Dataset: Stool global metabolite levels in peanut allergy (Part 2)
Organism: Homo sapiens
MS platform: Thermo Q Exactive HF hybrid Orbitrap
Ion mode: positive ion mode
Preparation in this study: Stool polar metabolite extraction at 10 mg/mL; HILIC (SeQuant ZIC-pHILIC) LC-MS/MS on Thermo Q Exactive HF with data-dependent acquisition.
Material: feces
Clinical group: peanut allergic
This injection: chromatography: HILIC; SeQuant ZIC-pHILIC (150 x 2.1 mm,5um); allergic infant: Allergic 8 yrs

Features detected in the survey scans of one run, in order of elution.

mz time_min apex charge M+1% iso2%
258.1095 8.32 2.1e5 - - -
226.0695 8.32 2.1e5 - - -
283.0906 8.32 2.0e5 - - -
269.1477 8.32 2.0e5 - - -
175.0791 8.32 1.7e5 - - -
316.1490 8.32 1.7e5 - - -
231.0961 8.32 1.5e5 - - -
292.1375 8.32 1.5e5 - - -
172.0971 8.32 1.3e5 - - -
237.0897 8.32 1.2e5 - - -
285.1536 8.32 1.2e5 - - -
146.9806 8.32 1.1e5 - - -
201.0870 8.34 6.0e5 - - -
166.0867 8.34 5.6e5 - - -
213.0875 8.34 5.2e5 - - -
273.1452 8.34 3.7e5 - - -
171.1131 8.34 3.6e5 - - -
214.1193 8.34 2.9e5 - - -
388.1887 8.34 2.4e5 - - -
222.1322 8.34 2.3e5 - - -
283.0936 8.34 2.2e5 - - -
218.1394 8.34 2.2e5 - - -
341.1721 8.34 2.0e5 - - -
196.0597 8.34 2.0e5 - - -
205.0437 8.34 1.9e5 - - -
231.0980 8.34 1.8e5 - - -
84.0813 8.34 1.7e5 - - -
211.1084 8.34 1.6e5 - - -
173.0925 8.34 1.5e5 - - -
206.0942 8.34 1.5e5 - - -
150.1253 8.34 1.4e5 - - -
295.1656 8.34 1.4e5 - - -
188.1284 8.34 1.4e5 - - -
272.1139 8.34 1.4e5 - - -
197.0551 8.34 1.2e5 - - -
280.1381 8.34 1.2e5 - - -
145.1056 8.34 1.2e5 - - -
192.0864 8.34 1.2e5 - - -
166.0534 8.34 1.1e5 - - -
453.2686 8.34 1.1e5 - - -
240.0858 8.34 1.1e5 - - -
309.1817 8.37 7.3e5 1 21 -
240.1217 8.37 5.9e5 - - -
243.1348 8.37 3.6e5 - - -
301.1405 8.37 3.3e5 - - -
214.1175 8.37 3.1e5 - - -
176.1284 8.37 2.9e5 - - -
255.0985 8.37 2.9e5 - - -
242.1567 8.37 2.4e5 - - -
253.1555 8.37 2.3e5 - - -
202.1078 8.37 2.1e5 - - -
213.0974 8.37 2.1e5 - - -
187.0372 8.37 2.0e5 - - -
229.0829 8.37 2.0e5 - - -
392.1717 8.37 1.8e5 - - -
197.0927 8.37 1.7e5 - - -
301.1770 8.37 1.5e5 - - -
191.0920 8.37 1.4e5 - - -
196.0610 8.39 3.7e5 - - -
374.2149 8.39 3.1e5 1 27 -
255.0960 8.39 2.9e5 - - -
138.0551 8.39 2.9e5 - - -
355.1841 8.39 2.4e5 - - -
289.1376 8.39 2.4e5 - - -
194.1173 8.39 2.2e5 - - -
392.1754 8.39 2.0e5 - - -
208.1174 8.39 1.8e5 - - -
149.1176 8.39 1.7e5 - - -
258.1068 8.39 1.7e5 - - -
175.1083 8.39 1.4e5 - - -
229.0806 8.39 1.3e5 - - -
321.1819 8.39 1.3e5 - - -
237.0872 8.39 1.1e5 - - -
201.0876 8.41 3.2e5 - - -
374.2188 8.41 2.8e5 1 30 -
137.0964 8.41 1.3e5 - - -
150.0240 8.44 2.3e5 - - -
353.1899 8.44 1.6e5 - - -
271.1357 8.44 1.6e5 - - -
289.1407 8.44 1.5e5 - - -
296.1327 8.44 1.4e5 - - -
315.1929 8.44 1.3e5 - - -
160.1080 8.44 1.1e5 - - -
261.1512 8.46 5.7e5 1 14 -
388.1843 8.46 2.7e5 - - -
259.1274 8.46 2.6e5 - - -
145.0973 8.46 1.4e5 - - -
143.0706 8.46 1.1e5 - - -
254.1392 8.48 6.8e5 - - -
198.0224 8.48 5.3e5 - - -
164.0920 8.48 5.0e5 - - -
170.0925 8.48 4.0e5 - - -
319.1632 8.48 3.4e5 1 28 -
346.1623 8.48 2.8e5 - - -
207.1013 8.48 2.8e5 - - -
276.1427 8.48 2.5e5 - - -
355.1878 8.48 2.1e5 - - -
195.1122 8.48 1.9e5 - - -
253.1533 8.48 1.8e5 - - -
175.0797 8.48 1.5e5 - - -
306.1924 8.48 1.1e5 - - -
301.0978 8.48 1.1e5 - - -
165.0914 8.51 7.4e5 - - -
319.1668 8.51 3.4e5 1 28 -
259.1300 8.51 3.0e5 - - -
186.0880 8.51 2.9e5 - - -
213.0990 8.51 2.3e5 - - -
346.1665 8.51 2.3e5 - - -
74.0971 8.51 2.2e5 - - -
244.1248 8.51 2.0e5 - - -
173.0425 8.51 1.9e5 - - -
256.1165 8.51 1.9e5 - - -
91.0549 8.51 1.7e5 - - -
421.1945 8.51 1.6e5 - - -
342.1675 8.51 1.4e5 - - -
266.1066 8.51 1.4e5 - - -
251.1038 8.51 1.3e5 - - -
315.1895 8.51 1.3e5 - - -
332.1469 8.51 1.1e5 - - -
189.0914 8.51 1.1e5 - - -
119.0859 8.54 3.6e5 - - -
265.1168 8.54 1.4e5 - - -
421.1995 8.54 1.4e5 - - -
200.0923 8.54 1.3e5 - - -
186.1128 8.56 4.1e5 - - -
304.2102 8.56 3.6e5 1 20 -
227.1097 8.56 3.1e5 - - -
276.1454 8.56 2.4e5 - - -
136.0431 8.56 2.1e5 - - -
195.1134 8.56 1.8e5 - - -
161.0963 8.56 1.5e5 - - -
283.1302 8.56 1.4e5 - - -
126.0552 8.56 1.3e5 - - -
342.1642 8.56 1.2e5 - - -
274.1297 8.56 1.2e5 - - -
248.1505 8.56 1.1e5 - - -
145.0976 8.58 3.0e5 - - -
119.0166 8.58 2.2e5 - - -
239.1378 8.58 1.9e5 - - -
208.1186 8.58 1.8e5 - - -
150.1127 8.58 1.6e5 - - -
377.1683 8.58 1.5e5 - - -
316.1520 8.58 1.2e5 - - -
313.1410 8.58 1.1e5 - - -
176.0922 8.61 7.1e5 - - -
256.1171 8.61 3.7e5 - - -
304.2132 8.61 3.4e5 1 21 -
132.0753 8.61 3.3e5 - - -
223.0999 8.61 3.0e5 - - -
210.0760 8.61 2.0e5 - - -
116.0711 8.61 1.2e5 - - -
180.0771 8.61 1.1e5 - - -
172.0722 8.63 5.0e5 - - -
246.1324 8.63 3.6e5 - - -
228.0857 8.63 3.3e5 - - -
135.1020 8.63 3.3e5 - - -
144.9825 8.63 2.7e5 - - -
234.0783 8.63 1.6e5 - - -
90.0556 8.63 1.5e5 - - -
274.0909 8.63 1.3e5 - - -
261.1220 8.63 1.2e5 - - -
258.1521 8.63 1.2e5 - - -
377.1725 8.63 1.2e5 - - -
204.1346 8.65 6.0e5 - - -
211.0945 8.65 5.3e5 - - -
169.0976 8.65 4.5e5 - - -
132.0745 8.65 4.0e5 - - -
246.1346 8.65 3.8e5 - - -
236.1040 8.65 2.4e5 - - -
236.1022 8.65 2.3e5 - - -
253.1169 8.65 1.9e5 - - -
317.1691 8.65 1.6e5 - - -
182.0676 8.65 1.5e5 - - -
261.1248 8.65 1.4e5 - - -
125.0711 8.65 1.3e5 - - -
221.1124 8.65 1.2e5 - - -
331.1845 8.65 1.2e5 - - -
274.0934 8.65 1.1e5 - - -
146.9808 8.65 1.1e5 - - -
201.0873 8.65 1.1e5 - - -
292.2108 8.67 5.9e5 - - -
282.1711 8.67 4.6e5 - - -
282.1686 8.67 4.4e5 - - -
202.1444 8.67 3.2e5 - - -
279.1039 8.67 3.0e5 - - -
228.1601 8.67 2.6e5 - - -
208.0612 8.67 2.2e5 - - -
158.0817 8.67 1.8e5 - - -
133.0995 8.67 1.5e5 - - -
274.1509 8.67 1.5e5 - - -
194.0486 8.67 1.4e5 - - -
133.0612 8.67 1.4e5 - - -
228.0874 8.70 5.0e5 - - -
204.1236 8.70 1.8e5 - - -
317.1726 8.70 1.8e5 - - -
274.1481 8.70 1.7e5 - - -
258.1324 8.70 1.6e5 - - -
270.1433 8.70 1.6e5 - - -
263.1404 8.70 1.2e5 - - -
132.1300 8.73 3.7e5 - - -
